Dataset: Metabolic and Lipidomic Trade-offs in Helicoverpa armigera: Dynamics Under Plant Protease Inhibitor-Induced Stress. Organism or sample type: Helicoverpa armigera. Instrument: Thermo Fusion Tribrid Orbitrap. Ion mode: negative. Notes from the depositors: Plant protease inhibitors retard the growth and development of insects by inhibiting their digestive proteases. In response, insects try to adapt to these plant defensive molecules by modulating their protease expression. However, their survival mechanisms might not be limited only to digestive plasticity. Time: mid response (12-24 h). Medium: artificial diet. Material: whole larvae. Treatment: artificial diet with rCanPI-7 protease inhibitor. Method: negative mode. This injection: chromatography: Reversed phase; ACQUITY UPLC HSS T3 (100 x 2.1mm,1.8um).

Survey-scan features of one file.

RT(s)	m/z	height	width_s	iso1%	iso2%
430	825.1489	9.6e3	30	-	-
430	325.2749	9.0e3	59	-	-
432	983.5666	4.1e4	9	49	37
432	575.3741	2.9e4	13	-	-
432	536.1701	1.3e4	13	-	-
432	235.9261	9.6e3	228	-	-
434	993.5954	7.5e4	11	70	21
434	395.2442	3.4e4	11	-	-
434	615.3310	2.4e4	12	46	-
434	407.1771	2.1e4	18	-	-
434	339.2004	1.7e4	48	-	-
434	565.3452	1.4e4	16	-	-
434	568.3730	1.1e4	7	-	-
434	571.3315	1.1e4	9	-	-
434	1010.5858	9.1e3	7	-	-
436	751.2703	7.4e4	21	33	-
436	819.2580	4.7e4	20	38	-
436	887.2453	3.4e4	18	35	-
436	837.6291	2.9e4	11	63	-
436	675.4960	2.8e4	16	40	-
436	840.5403	2.3e4	18	54	-
436	537.2791	2.0e4	27	33	40
436	567.3695	1.8e4	11	-	-
436	463.3435	1.6e4	16	-	-
436	673.2542	1.5e4	11	-	-
436	605.2668	1.4e4	16	-	-
436	741.2422	1.3e4	9	-	-
436	809.2292	9.6e3	25	-	-
436	564.2980	9.4e3	27	-	-
436	295.1828	9.3e3	45	-	-
438	721.5381	4.7e4	30	50	-
438	955.2333	1.8e4	12	37	-
438	746.4990	1.6e4	36	-	-
438	479.3040	1.5e4	11	-	-
438	525.3354	1.3e4	18	-	-
438	689.1737	1.2e4	25	-	-
438	1023.2195	1.1e4	21	-	-
438	420.2968	9.1e3	9	-	-
439	752.4879	1.4e4	20	71	-
439	535.1812	1.2e4	9	-	-
439	695.4124	1.2e4	20	-	-
439	780.5223	8.9e3	11	-	-
439	641.1647	8.9e3	11	-	-
441	457.2267	7.4e4	14	30	-
441	1056.6583	5.6e4	14	62	23
441	310.2107	1.7e4	394	-	-
441	1192.6330	9.4e3	11	-	-
443	1124.6459	2.0e4	12	48	-
443	723.5953	1.8e4	14	49	-
443	473.2216	9.8e3	18	-	-
445	559.3078	6.8e4	14	33	-
445	627.2954	3.5e4	16	34	-
445	695.2829	2.9e4	14	34	-
445	763.2703	1.9e4	16	-	-
445	831.2577	1.3e4	16	-	-
445	705.5438	1.0e4	18	-	-
445	440.2238	9.7e3	29	-	-
447	825.1082	2.1e4	12	44	-
447	341.2698	2.0e4	25	-	-
447	465.3137	1.4e4	27	35	-
447	706.1862	1.0e4	16	-	-
448	511.3196	1.1e4	27	-	-
450	897.4906	1.1e4	85	54	-
450	973.4614	1.0e4	12	-	-
450	708.8272	9.3e3	16	-	-
452	769.4995	3.3e4	14	-	-
452	837.4866	1.9e4	14	57	-
452	905.4741	1.6e4	14	45	-
452	637.4329	1.3e4	9	-	-
452	428.9617	1.2e4	25	-	-
452	752.5148	1.0e4	14	-	-
452	876.5618	9.4e3	25	71	-
452	605.4540	9.4e3	11	-	-
454	640.8400	1.6e4	20	-	-
454	459.8842	9.7e3	16	-	-
454	366.8749	9.5e3	25	-	-
454	360.9744	8.9e3	20	-	-
454	662.8299	8.9e3	16	-	-
455	568.8405	2.3e4	20	-	-
455	697.5389	2.0e4	14	53	-
455	651.4963	1.2e4	26	-	-
455	850.8191	1.1e4	16	-	-
455	451.3433	1.1e4	32	-	-
455	496.9494	9.4e3	23	-	-
457	481.3359	5.9e4	11	31	-
457	512.8785	3.7e4	21	-	-
457	792.8607	3.1e4	20	17	-
457	500.8527	2.3e4	20	-	-
457	782.8321	2.2e4	18	-	-
457	636.8282	1.7e4	14	-	-
457	704.8154	1.6e4	12	-	-
457	1020.6606	1.6e4	12	60	-
457	860.8480	1.5e4	14	-	-
457	313.2750	1.1e4	26	-	-
457	527.8718	1.0e4	16	-	-
457	772.8028	9.0e3	18	-	-
459	571.4375	1.7e4	37	36	-
459	834.5514	1.6e4	39	-	-
459	687.5060	9.4e3	16	-	-
461	862.5827	7.4e4	35	46	18
